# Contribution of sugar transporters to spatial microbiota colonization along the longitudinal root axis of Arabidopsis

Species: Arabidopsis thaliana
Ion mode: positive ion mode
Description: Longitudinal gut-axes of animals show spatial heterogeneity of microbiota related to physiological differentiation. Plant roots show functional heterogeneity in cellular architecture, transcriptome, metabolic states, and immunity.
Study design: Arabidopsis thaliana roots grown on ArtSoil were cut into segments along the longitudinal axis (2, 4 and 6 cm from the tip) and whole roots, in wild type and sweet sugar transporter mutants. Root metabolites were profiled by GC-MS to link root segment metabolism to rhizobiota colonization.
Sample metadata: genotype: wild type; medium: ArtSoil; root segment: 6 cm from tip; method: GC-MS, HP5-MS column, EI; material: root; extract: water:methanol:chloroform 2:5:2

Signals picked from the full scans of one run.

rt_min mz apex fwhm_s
14.46 117.036 1.9e4 2
14.46 261.129 1.8e4 2
14.46 204.097 1.3e4 2
14.46 89.041 1.2e4 3
14.46 129.036 1.2e4 3
14.46 229.105 1.1e4 2
14.46 365.161 1.0e4 2
14.46 143.052 9.0e3 4
14.46 334.142 7.8e3 2
14.46 359.148 6.6e3 2
14.46 159.077 5.2e3 2
14.46 361.133 4.8e3 1
14.46 375.147 4.7e3 2
14.46 271.083 4.6e3 2
14.46 99.041 3.9e3 2
14.46 150.052 3.4e3 3
14.46 197.063 3.2e3 2
14.46 113.028 3.1e3 2
14.46 85.030 2.9e3 2
14.46 291.124 2.8e3 2
14.46 189.080 2.0e4 2
14.46 220.096 1.6e4 2
14.46 333.140 1.6e4 1
14.46 133.052 1.2e4 2
14.46 191.089 1.2e4 2
14.46 133.014 8.9e3 2
14.46 245.097 7.7e3 2
14.46 221.089 7.2e3 2
14.46 130.058 6.4e3 2
14.46 169.067 5.7e3 2
14.46 146.078 5.4e3 2
14.46 190.082 5.0e3 2
14.46 262.129 4.9e3 3
14.46 317.135 4.5e3 2
14.46 230.109 4.5e3 2
14.46 257.103 3.7e3 2
14.46 134.044 3.7e3 8
14.46 102.046 3.3e3 2
14.46 215.092 3.3e3 2
14.46 207.032 2.9e3 6
